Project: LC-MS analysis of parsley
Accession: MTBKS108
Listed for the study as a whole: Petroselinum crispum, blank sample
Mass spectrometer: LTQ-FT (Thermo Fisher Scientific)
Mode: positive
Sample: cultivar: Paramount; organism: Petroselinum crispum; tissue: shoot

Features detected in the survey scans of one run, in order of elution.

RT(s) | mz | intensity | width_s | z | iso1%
695 | 820.6223 | 5.1e4 | 12 | - | -
695 | 842.1104 | 4.9e4 | 33 | - | -
695 | 674.7433 | 4.6e4 | 9 | - | -
695 | 923.5996 | 4.6e4 | 5 | - | -
695 | 1214.4265 | 4.6e4 | 9 | - | -
695 | 520.0884 | 4.5e4 | 49 | - | -
695 | 544.7168 | 4.3e4 | 16 | - | -
695 | 1015.5503 | 4.0e4 | 12 | - | -
695 | 609.5309 | 3.9e4 | 24 | - | -
696 | 882.5736 | 1.4e5 | 17 | - | -
696 | 668.6731 | 1.2e5 | 16 | - | -
696 | 847.0694 | 1.0e5 | 45 | - | -
696 | 610.5662 | 1.0e5 | 51 | - | -
696 | 1125.8731 | 8.4e4 | 35 | - | -
696 | 483.7231 | 8.4e4 | 44 | - | -
696 | 1005.5647 | 8.0e4 | 7 | - | -
696 | 560.7582 | 7.5e4 | 45 | - | -
696 | 843.6665 | 6.7e4 | 9 | 1 | 57
696 | 375.8119 | 6.6e4 | 16 | - | -
696 | 1122.6991 | 6.1e4 | 10 | - | -
696 | 1047.5013 | 5.8e4 | 17 | - | -
696 | 632.7633 | 5.0e4 | 12 | - | -
696 | 480.1705 | 4.7e4 | 48 | - | -
696 | 670.7098 | 4.4e4 | 40 | - | -
696 | 527.0724 | 4.4e4 | 17 | - | -
696 | 448.5391 | 4.3e4 | 49 | - | -
696 | 1118.8672 | 4.2e4 | 49 | - | -
696 | 926.6275 | 4.0e4 | 12 | - | -
696 | 451.0711 | 3.9e4 | 39 | - | -
697 | 601.7690 | 1.2e5 | 7 | - | -
697 | 685.7300 | 1.1e5 | 7 | - | -
697 | 769.6918 | 1.0e5 | 6 | - | -
697 | 789.8183 | 8.7e4 | 14 | - | -
697 | 853.6541 | 8.7e4 | 5 | - | -
697 | 481.7789 | 6.9e4 | 46 | - | -
697 | 433.8453 | 6.8e4 | 7 | - | -
697 | 937.6151 | 6.1e4 | 4 | - | -
697 | 687.7283 | 5.5e4 | 7 | - | -
697 | 960.9589 | 5.5e4 | 45 | - | -
697 | 460.7516 | 4.5e4 | 22 | - | -
